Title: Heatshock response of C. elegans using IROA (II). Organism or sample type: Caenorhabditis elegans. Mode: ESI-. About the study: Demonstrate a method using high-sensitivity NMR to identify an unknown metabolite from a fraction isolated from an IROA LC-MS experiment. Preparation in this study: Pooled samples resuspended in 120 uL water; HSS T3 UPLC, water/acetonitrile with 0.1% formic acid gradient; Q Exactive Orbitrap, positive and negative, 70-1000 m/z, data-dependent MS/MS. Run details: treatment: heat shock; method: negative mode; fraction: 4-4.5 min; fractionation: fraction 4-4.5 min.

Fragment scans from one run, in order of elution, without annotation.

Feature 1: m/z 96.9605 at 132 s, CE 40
peak	mz	rel. int. %
1	78.9591	100
2	96.9605	41

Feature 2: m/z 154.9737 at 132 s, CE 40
peak	mz	rel. int. %
1	64.9987	4
2	66.9943	26
3	108.9887	10
4	110.9844	100
5	154.9737	8

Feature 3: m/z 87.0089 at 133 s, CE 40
peak	mz	rel. int. %
1	51.9898	6
2	60.9928	100
3	84.9857	8
4	87.0090	95

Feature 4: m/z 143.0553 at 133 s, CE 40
peak	mz	rel. int. %
1	85.9302	7
2	96.9701	5
3	97.0597	21
4	98.0631	100
5	98.9073	4
6	100.9048	5
7	100.9145	5
8	100.9530	9
9	115.9205	32
10	116.9473	5
11	143.0552	10

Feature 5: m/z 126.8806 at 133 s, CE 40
peak	mz	rel. int. %
1	82.9895	100
2	83.0503	10
3	84.9853	8
4	98.9850	6
5	126.8807	21

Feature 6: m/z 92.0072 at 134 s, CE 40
peak	mz	rel. int. %
1	50.7534	48
2	63.6975	54
3	82.9336	65
4	85.1487	100
5	88.3711	69
6	88.8328	63

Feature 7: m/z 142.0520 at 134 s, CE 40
peak	mz	rel. int. %
1	96.9700	9
2	97.0597	23
3	98.0631	100
4	98.9072	7

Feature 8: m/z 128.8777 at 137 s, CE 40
peak	mz	rel. int. %
1	61.9881	30
2	82.9895	23
3	84.9852	100
4	126.8805	5
5	126.9048	25
6	128.8778	11

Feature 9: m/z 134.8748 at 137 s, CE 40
peak	mz	rel. int. %
1	87.0091	4
2	92.9202	13
3	132.8675	100

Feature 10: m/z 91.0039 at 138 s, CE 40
peak	mz	rel. int. %
1	60.9929	14
2	66.3486	5
3	70.3229	6
4	70.4624	5
5	70.5617	5
6	85.5151	5
7	88.9881	20
8	89.0247	100

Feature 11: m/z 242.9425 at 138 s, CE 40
peak	mz	rel. int. %
1	118.9660	6
2	146.9608	100
3	174.9555	24

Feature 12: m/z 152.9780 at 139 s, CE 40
peak	mz	rel. int. %
1	64.9986	15
2	66.9943	21
3	108.9887	49
4	110.9844	100
5	152.9780	4

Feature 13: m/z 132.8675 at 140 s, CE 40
peak	mz	rel. int. %
1	71.0135	1
2	87.0453	1
3	90.9243	1
4	96.9701	1
5	102.9891	1
6	115.9207	1
7	131.0707	1
8	132.8675	100

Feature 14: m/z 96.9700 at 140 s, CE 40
peak	mz	rel. int. %
1	78.9591	100
2	96.9699	20

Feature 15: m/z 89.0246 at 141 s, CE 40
peak	mz	rel. int. %
1	59.0134	2
2	60.9928	33
3	67.0822	2
4	85.0883	1
5	87.0092	1
6	89.0246	100

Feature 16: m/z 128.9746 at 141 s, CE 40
peak	mz	rel. int. %
1	61.9881	29
2	82.9895	21
3	84.9853	100
4	126.9048	20
5	128.9747	18

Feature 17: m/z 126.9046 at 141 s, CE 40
peak	mz	rel. int. %
1	80.9939	3
2	82.9895	73
3	83.0505	6
4	84.9852	23
5	98.9850	4
6	126.9047	100

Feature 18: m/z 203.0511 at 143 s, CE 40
peak	mz	rel. int. %
1	78.9586	4
2	88.9884	8
3	96.0389	5
4	98.9297	4
5	110.9701	6
6	112.9078	5
7	114.9386	6
8	115.0330	6
9	115.9317	5
10	116.9397	7
11	140.9395	5
12	156.9550	8
13	158.9507	100
14	159.0425	5
15	184.9501	5

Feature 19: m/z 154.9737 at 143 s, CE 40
peak	mz	rel. int. %
1	66.9943	24
2	108.9888	10
3	110.9844	100
4	154.9737	8

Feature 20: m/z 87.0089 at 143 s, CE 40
peak	mz	rel. int. %
1	60.9928	80
2	66.3319	6
3	67.3429	6
4	68.3567	6
5	83.1077	6
6	87.0089	100

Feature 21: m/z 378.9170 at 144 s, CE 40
peak	mz	rel. int. %
1	146.9609	50
2	174.9555	100

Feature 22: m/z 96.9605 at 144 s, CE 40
peak	mz	rel. int. %
1	78.9590	100
2	96.9605	37

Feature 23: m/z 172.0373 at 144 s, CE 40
peak	mz	rel. int. %
1	71.0161	8
2	99.0310	14
3	100.0148	4
4	100.9527	8
5	116.9472	15
6	126.8808	22
7	127.0252	18
8	128.0284	100
9	128.8778	22
10	128.9470	8
11	172.0374	90

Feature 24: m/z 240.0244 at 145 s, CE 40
peak	mz	rel. int. %
1	78.9591	33
2	102.9572	8
3	103.9207	5
4	127.0247	6
5	128.0283	24
6	150.9159	5
7	171.0338	26
8	172.0374	100
9	181.8968	14
10	183.9129	11

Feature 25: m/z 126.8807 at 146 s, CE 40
peak	mz	rel. int. %
1	80.9939	4
2	82.9896	100
3	83.0504	11
4	84.9853	8
5	98.9849	6
6	126.8807	25

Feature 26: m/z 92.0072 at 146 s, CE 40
peak	mz	rel. int. %
1	61.9702	86
2	63.9190	100

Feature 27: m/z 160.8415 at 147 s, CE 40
peak	mz	rel. int. %
1	59.0136	7
2	61.9879	4
3	70.9987	5
4	78.9591	5
5	85.0298	5
6	86.9941	20
7	87.9257	7
8	97.0664	7
9	102.9891	89
10	103.9205	7
11	103.9900	23
12	104.9865	31
13	114.9887	21
14	115.0765	4
15	118.0294	5
16	130.9834	98
17	131.9842	26
18	132.9808	25
19	158.8917	8
20	160.8416	100

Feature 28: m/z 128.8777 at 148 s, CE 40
peak	mz	rel. int. %
1	61.9881	25
2	82.0299	23
3	82.9897	21
4	84.9853	100
5	126.9048	23
6	128.8779	10

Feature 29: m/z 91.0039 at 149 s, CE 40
peak	mz	rel. int. %
1	60.9929	32
2	87.0660	8
3	88.9883	29
4	89.0246	100

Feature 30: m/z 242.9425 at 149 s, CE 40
peak	mz	rel. int. %
1	118.9660	7
2	146.9608	100
3	174.9555	23

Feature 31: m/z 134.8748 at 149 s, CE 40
peak	mz	rel. int. %
1	87.0089	4
2	92.9203	13
3	132.8676	100
4	133.0518	50

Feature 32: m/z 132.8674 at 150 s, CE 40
peak	mz	rel. int. %
1	107.0367	1
2	115.9205	1
3	131.0446	4
4	132.8675	100

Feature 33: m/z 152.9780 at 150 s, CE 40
peak	mz	rel. int. %
1	64.9986	11
2	66.9943	22
3	108.9887	36
4	110.9844	100

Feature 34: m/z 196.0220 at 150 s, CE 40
peak	mz	rel. int. %
1	103.9206	5
2	128.0350	100
3	129.0386	9

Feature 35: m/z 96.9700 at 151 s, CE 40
peak	mz	rel. int. %
1	78.9591	100
2	96.9699	22

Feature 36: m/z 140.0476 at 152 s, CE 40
peak	mz	rel. int. %
1	78.9592	3
2	94.9174	6
3	95.0358	11
4	96.0392	63
5	96.9605	7
6	96.9692	3
7	97.0457	3
8	140.0477	100

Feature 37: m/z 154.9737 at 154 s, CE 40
peak	mz	rel. int. %
1	66.9943	25
2	108.9887	8
3	110.9844	100
4	154.9737	10

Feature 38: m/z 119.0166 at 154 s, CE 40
peak	mz	rel. int. %
1	73.0204	29
2	74.0238	100
3	99.9264	16
4	116.9284	93
5	119.0167	13

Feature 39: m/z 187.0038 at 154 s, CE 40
peak	mz	rel. int. %
1	73.0204	36
2	74.0238	100
3	85.9301	8
4	99.9263	5
5	100.9143	7
6	100.9538	33
7	101.9252	5
8	116.9286	11
9	117.0099	4
10	118.0136	32
11	119.0168	63
12	125.0967	7
13	141.8677	8
14	157.8625	6

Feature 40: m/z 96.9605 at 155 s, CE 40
peak	mz	rel. int. %
1	78.9591	100
2	96.9605	36
